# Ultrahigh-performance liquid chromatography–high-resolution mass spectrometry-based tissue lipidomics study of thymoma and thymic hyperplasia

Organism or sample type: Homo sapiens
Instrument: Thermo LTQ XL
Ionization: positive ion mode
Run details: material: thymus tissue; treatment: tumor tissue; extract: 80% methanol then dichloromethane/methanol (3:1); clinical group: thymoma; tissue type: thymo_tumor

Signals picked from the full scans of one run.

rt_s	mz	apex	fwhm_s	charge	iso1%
4	102.127	5.4e5	3	-	-
8	102.127	5.9e5	4	-	-
12	102.127	6.1e5	6	-	-
15	102.127	5.8e5	4	-	-
18	102.127	6.4e5	10	-	-
26	121.122	1.8e5	9	-	-
27	406.330	1.4e6	5	1	13
27	132.102	1.0e6	3	-	-
27	118.086	9.0e5	3	1	11
27	422.304	4.2e5	4	-	-
28	104.107	3.1e7	4	1	0
28	248.150	6.5e5	4	-	-
28	269.089	3.6e5	4	-	-
29	162.113	9.4e6	6	1	6
29	204.124	7.8e6	7	1	8
29	132.077	4.0e6	5	1	1
29	116.070	2.9e6	5	1	4
29	126.022	7.5e5	8	-	-
29	182.081	4.6e5	10	-	-
29	114.066	4.2e5	4	-	-
29	232.155	3.5e5	4	-	-
29	143.048	2.4e5	7	-	-
29	130.050	2.2e5	13	-	-
29	358.201	2.1e5	5	1	20
29	291.070	2.0e5	4	-	-
30	105.110	2.7e6	4	1	2
30	147.077	2.2e6	10	1	1
30	159.028	7.3e5	5	-	-
30	148.004	3.1e5	5	-	-
30	243.184	2.9e5	3	-	-
30	169.059	2.9e5	6	-	-
30	140.068	2.8e5	4	-	-
30	169.986	1.8e5	3	-	-
31	162.113	7.4e6	10	1	8
31	137.046	1.8e6	4	1	2
31	221.186	4.2e5	3	-	-
31	154.059	3.3e5	6	-	-
31	321.131	3.2e5	5	1	7
31	207.015	3.0e5	7	-	-
31	185.960	2.7e5	4	-	-
32	104.107	5.2e7	4	1	0
32	118.086	2.9e6	5	-	-
32	175.002	2.2e6	4	1	1
32	166.086	1.8e6	10	1	5
32	112.895	8.9e5	7	-	-
32	203.151	8.1e5	4	1	3
32	170.033	5.6e5	6	-	-
32	307.044	4.9e5	6	1	5
32	365.157	3.3e5	5	1	11
32	163.978	3.2e5	5	-	-
32	114.893	2.6e5	6	-	-
32	277.105	2.3e5	5	-	-
32	185.032	2.1e5	7	-	-
33	132.102	7.7e6	4	1	5
33	116.070	2.8e6	6	1	4
33	156.042	1.2e6	5	-	-
33	200.069	7.9e5	4	-	-
33	150.058	7.3e5	11	-	-
33	106.950	6.4e5	8	-	-
33	123.055	5.3e5	8	1	4
33	190.912	4.1e5	7	-	-
33	135.003	2.7e5	5	-	-
33	152.022	2.6e5	4	-	-
34	118.086	2.9e6	10	-	-
34	132.077	1.7e6	7	-	-
34	137.046	1.7e6	9	1	2
34	122.924	1.0e6	8	-	-
34	150.977	3.5e5	6	-	-
34	207.999	2.6e5	7	-	-
34	104.107	5.3e7	9	1	5
34	425.137	7.4e6	7	1	21
34	132.102	6.7e6	3	1	6
34	490.280	8.6e5	4	1	12
34	120.065	4.9e5	15	-	-
34	147.113	4.1e5	4	-	-
35	479.360	3.4e6	6	1	15
35	148.060	2.6e6	3	1	2
35	246.243	3.0e5	6	1	7
35	106.049	2.9e5	15	-	-
35	811.307	1.8e5	5	1	45
36	132.102	7.6e6	6	-	-
36	518.312	3.3e6	8	1	21
36	414.216	2.6e6	7	-	-
36	356.257	1.3e6	7	1	11
36	296.256	3.3e5	6	-	-
36	340.282	2.6e5	6	1	13
36	437.193	2.5e5	7	1	16
37	453.168	1.5e7	9	1	25
37	404.208	1.8e6	8	1	10
37	116.070	1.6e6	11	-	-
37	839.343	1.2e6	5	1	33
37	274.268	3.5e5	10	-	-
37	274.282	2.9e5	9	1	14
37	400.282	1.9e5	7	1	18
38	148.060	2.8e6	3	-	-
38	393.287	2.7e6	8	1	11
38	867.374	1.9e6	5	1	34
38	112.087	1.2e6	6	-	-
39	274.275	4.9e7	8	1	18
39	104.107	1.0e7	3	-	-
39	318.301	8.3e6	8	1	18
39	432.239	5.7e6	9	1	20
39	362.327	9.5e5	7	1	9
39	415.212	8.2e5	8	1	19
40	132.102	3.5e6	8	-	-
40	230.248	7.5e5	8	1	6
40	688.477	2.1e5	6	1	43
41	104.107	7.8e6	5	-	-
41	274.281	3.2e5	10	1	14
41	526.290	2.6e5	10	1	31
42	147.113	7.2e5	20	1	3
42	301.178	5.7e5	4	1	7
42	345.204	5.7e5	5	1	7
42	324.275	4.2e5	5	1	8
43	175.119	8.8e5	15	-	-
43	272.259	5.3e5	5	1	6
43	280.248	4.8e5	6	1	8
43	134.045	3.1e5	38	-	-
43	290.284	3.0e5	6	1	14
43	260.169	1.9e5	5	1	8
44	302.306	4.0e6	6	1	17
44	346.332	1.3e6	6	1	10
44	126.102	7.0e5	7	1	3
44	203.151	4.5e5	11	-	-
44	188.176	3.2e5	15	1	5
45	112.087	3.2e6	5	-	-
45	317.115	2.4e5	4	1	6
45	280.264	2.1e5	8	1	11
46	465.262	1.2e6	5	1	12
46	509.288	8.3e5	4	1	10
46	296.259	5.8e5	6	1	11
46	334.215	4.2e5	5	1	7
46	336.230	4.1e5	7	1	10
46	279.159	3.4e5	7	1	9
46	372.311	2.8e5	5	1	11
46	553.313	2.3e5	4	1	18
46	532.383	2.0e5	5	1	16
47	104.107	1.6e6	4	-	-
47	444.333	1.1e6	6	1	12
47	421.236	1.0e6	4	1	11
47	488.358	6.0e5	5	1	11
47	416.337	2.8e5	6	1	14
48	400.307	1.5e6	5	1	11
48	132.102	1.1e6	11	-	-
48	356.280	7.9e5	5	1	11
48	377.209	4.6e5	4	1	7
48	544.340	1.4e6	7	1	17
48	288.200	4.7e5	7	1	7
48	329.209	3.6e5	5	1	9
49	528.163	6.6e6	6	1	31
49	520.341	6.2e6	7	1	27
49	532.157	2.0e6	6	1	25
49	148.060	1.2e6	7	-	-
49	308.280	1.1e6	6	1	12
49	502.293	4.6e5	5	1	12
49	298.275	3.9e5	8	1	11
49	494.324	3.3e5	6	1	13
49	424.342	3.2e5	6	1	12
49	442.352	2.0e5	4	1	23
49	558.295	1.9e5	6	1	16
50	300.290	1.3e6	6	1	15
50	374.363	8.7e5	5	1	12
51	112.087	3.6e6	8	1	5
51	330.337	2.5e6	5	1	19
51	400.378	5.2e5	4	1	10
52	400.343	3.4e6	6	1	22
52	356.353	1.6e6	6	1	19
52	175.119	8.9e5	24	-	-
52	546.355	6.3e5	5	1	16
52	102.127	3.6e5	27	-	-
52	550.445	1.9e5	5	1	26
53	422.303	3.3e5	14	1	12
54	426.358	1.1e6	5	1	17
55	112.087	3.1e6	12	-	-
55	242.285	1.3e6	8	1	14
55	534.295	1.1e6	4	1	12
55	444.368	4.1e5	5	1	12
55	518.321	3.3e5	4	1	13
55	260.238	2.7e5	5	1	10
56	496.340	2.6e7	6	1	27
56	522.356	7.2e6	7	1	28
57	454.293	5.1e5	6	1	12
57	534.451	1.8e5	6	1	26
58	480.309	8.6e5	6	1	14
58	316.231	5.4e5	7	1	10
58	385.351	3.2e5	17	-	-
58	548.371	3.1e5	6	1	21
58	256.264	2.2e5	5	-	-
58	336.311	2.1e5	5	1	12
59	480.345	5.4e5	6	1	12
59	326.378	3.4e5	5	1	14
61	358.369	2.0e6	6	1	21
61	559.520	2.0e6	6	1	34
61	121.122	2.0e5	77	-	-
61	601.334	1.8e5	5	1	19
62	280.264	4.0e6	8	1	19
62	438.299	2.0e6	7	1	18
62	297.291	6.5e5	7	1	13
62	104.107	4.4e5	18	-	-
62	526.314	3.7e5	5	1	15
63	428.374	2.2e6	8	1	25
63	408.294	1.3e6	6	1	21
63	482.361	1.0e6	7	1	14
64	508.376	7.4e5	7	1	14
64	464.314	4.5e5	7	1	12
64	454.389	3.0e5	6	1	14
64	354.337	1.8e5	6	1	16
64	126.102	3.6e5	12	-	-
66	270.316	1.6e6	9	1	18
68	537.535	1.1e6	5	1	33
68	256.264	8.2e5	8	1	15
68	561.536	4.3e5	4	1	24
69	112.087	2.1e6	11	-	-
69	1047.736	4.1e5	5	1	55
70	524.372	1.2e7	8	1	29
70	330.247	5.8e5	10	1	11
70	147.113	4.7e5	5	1	3
70	258.280	2.0e5	8	1	9
71	366.300	2.1e5	5	1	17
71	327.337	1.9e5	5	1	13
72	563.552	1.0e7	10	1	41
72	148.060	5.9e5	10	-	-
72	585.532	2.1e5	9	1	22
72	189.102	1.9e5	15	-	-
73	282.280	7.9e6	13	1	19
73	299.306	1.2e6	13	1	16
73	175.119	7.5e5	8	1	4
73	304.261	7.1e5	10	1	14
73	147.113	4.9e5	10	1	3
74	344.262	1.4e7	7	1	22
74	482.325	4.1e6	11	1	24
74	625.534	8.0e5	6	1	26
74	156.077	4.5e5	41	1	4
74	284.295	1.3e6	8	1	15
77	370.278	4.1e5	7	1	11
78	112.087	1.5e6	11	-	-
83	558.437	1.9e6	7	1	37
83	510.392	3.4e5	8	1	14
83	466.330	1.4e6	7	1	22
86	175.119	2.4e5	7	-	-
86	116.070	1.9e5	73	-	-
87	298.311	4.2e5	8	1	15
87	132.102	3.7e5	8	-	-
90	112.087	6.3e5	9	-	-
90	118.086	2.3e5	14	-	-
92	102.127	3.9e5	13	-	-
93	175.119	1.8e5	15	-	-
94	112.087	4.7e5	3	-	-
97	565.567	2.0e5	7	1	21
98	344.262	6.8e5	8	1	15
98	358.278	3.3e5	8	1	12
99	284.295	9.2e5	9	1	18
99	567.583	7.0e5	6	1	34
99	112.087	4.5e5	8	-	-
100	593.599	1.5e6	7	1	41
101	310.311	1.7e6	15	1	20
101	619.615	1.6e6	8	1	43
101	332.293	1.8e5	8	1	11
101	327.337	2.7e5	13	1	13
102	112.087	3.5e5	6	-	-
102	591.583	2.9e5	13	1	24
103	391.285	4.4e5	10	1	17
105	118.086	2.0e5	21	-	-
105	456.441	1.8e5	6	1	14
106	184.074	3.4e5	26	-	-
106	132.102	3.0e5	6	-	-
107	102.127	2.9e5	4	-	-
109	132.102	2.6e5	7	-	-
110	372.294	5.9e6	9	1	24
110	112.087	2.5e5	14	-	-
111	184.074	3.7e5	4	-	-
112	312.326	1.3e6	9	1	20
116	102.127	3.6e5	8	-	-
120	184.074	4.6e5	9	-	-
123	102.127	4.3e5	10	-	-
125	431.179	3.7e5	8	1	17
129	102.127	4.7e5	4	-	-
129	112.087	1.9e5	6	-	-
129	118.086	1.8e5	11	-	-
130	184.074	5.3e5	13	-	-
131	102.127	4.7e5	7	-	-
137	102.127	4.9e5	5	-	-
138	184.074	5.3e5	10	-	-
139	102.127	5.0e5	4	-	-
139	326.342	4.1e5	8	1	20
140	118.086	1.8e5	5	-	-
145	118.086	1.8e5	12	-	-
149	102.127	4.6e5	5	-	-
150	184.074	5.2e5	10	-	-
151	102.127	5.1e5	6	-	-
153	429.405	1.8e5	27	1	16
158	372.294	2.9e5	9	1	15
160	649.662	5.0e5	8	1	36
160	355.369	2.8e5	8	1	15
161	675.678	3.6e6	8	1	51
161	338.342	2.2e6	9	1	23
161	102.127	3.4e5	5	-	-
164	102.127	4.0e5	5	-	-
165	132.102	2.1e5	7	-	-
169	132.102	2.1e5	9	-	-
171	184.074	4.1e5	7	-	-
172	102.127	4.4e5	6	-	-
174	102.127	4.6e5	4	-	-
176	642.437	2.9e5	9	1	26
179	132.102	2.0e5	10	-	-
180	102.127	4.8e5	6	-	-
181	184.074	4.2e5	9	-	-
185	340.358	2.1e5	9	1	15
186	132.102	2.0e5	11	-	-
188	102.127	5.1e5	10	-	-
188	184.074	4.2e5	7	-	-
191	102.127	4.9e5	7	-	-
193	102.127	5.0e5	6	-	-
195	102.127	5.1e5	5	-	-
196	184.074	4.0e5	42	-	-
198	102.127	5.3e5	7	-	-
198	132.102	1.8e5	14	-	-
203	102.127	5.4e5	4	-	-
207	102.127	5.5e5	7	-	-
215	132.102	1.8e5	11	-	-
216	102.127	5.5e5	9	-	-
220	102.127	5.2e5	5	-	-
220	132.102	1.8e5	20	-	-
224	670.469	3.1e5	8	1	30
225	102.127	5.5e5	7	-	-
232	102.127	5.5e5	8	-	-
232	132.102	1.8e5	7	-	-
239	102.127	5.1e5	4	-	-
241	102.127	5.6e5	6	-	-
246	788.546	8.7e5	8	1	40
246	418.405	2.0e5	8	1	15
248	102.127	5.1e5	3	-	-
251	102.127	5.7e5	14	-	-
252	512.504	3.3e6	10	1	35
252	382.405	3.7e5	8	1	15
258	538.519	2.9e5	10	1	21
262	804.556	4.1e5	11	1	33
266	385.351	7.2e5	110	-	-
266	102.127	5.5e5	30	-	-
266	429.406	5.2e5	96	1	23
266	670.469	3.1e5	6	1	28
275	781.559	7.3e5	10	1	14
276	854.571	3.7e5	8	1	38
277	422.303	2.0e5	118	-	-
281	675.545	7.6e6	10	1	41
282	121.122	1.8e5	12	-	-
283	102.127	5.1e5	13	-	-
284	678.507	1.9e5	8	1	29
289	396.420	3.3e5	9	1	17
290	701.561	8.0e6	10	1	44
293	754.540	1.2e6	9	1	41
295	788.546	6.2e5	8	1	37
296	830.572	3.1e6	20	1	53
302	790.562	1.5e6	6	1	41
302	1153.723	4.6e5	4	1	52
302	698.500	2.1e5	6	1	31
303	384.348	2.8e6	212	-	-
305	102.127	6.4e5	11	-	-
306	780.557	5.6e6	14	1	50
307	730.540	9.9e6	8	1	45
307	856.585	3.1e5	14	1	48
308	189.102	1.9e5	17	-	-
308	422.303	1.8e5	12	-	-
309	406.329	1.1e6	12	1	20
310	338.342	3.1e5	15	1	14
310	369.352	2.6e5	9	1	15
310	704.524	6.8e5	11	1	29
310	677.560	3.9e5	6	1	26
310	788.524	2.8e5	8	1	38
310	184.073	2.2e5	48	-	-
313	756.556	1.7e7	16	1	46
314	806.572	4.8e7	10	1	51
315	828.552	2.7e6	6	1	41
315	778.538	1.0e6	7	1	33
315	844.524	3.2e5	6	1	39
316	806.603	2.8e5	9	1	36
316	806.535	2.6e5	10	1	51
317	832.585	8.3e5	9	1	41
317	102.127	3.8e5	4	-	-
317	121.122	2.6e5	47	-	-
318	806.618	1.9e5	8	1	51
322	102.127	6.1e5	4	-	-
323	689.561	4.9e6	7	1	42
323	876.560	5.5e5	7	1	32
324	102.127	6.4e5	6	-	-
327	782.595	5.3e5	8	1	39
328	804.552	1.7e6	9	1	39
328	820.524	4.0e5	10	1	46
330	782.572	5.7e7	15	1	48
330	173.796	2.4e5	7	-	-
330	173.907	2.3e5	7	-	-
332	782.537	3.0e5	8	1	49
333	102.127	6.1e5	5	-	-
336	764.525	6.2e5	11	1	35
337	768.556	5.9e5	9	1	33
337	410.435	1.9e5	9	1	20
338	782.609	2.3e5	18	-	-
339	852.559	2.0e5	14	1	43
340	102.127	6.4e5	17	1	5
341	540.535	9.6e5	9	1	25
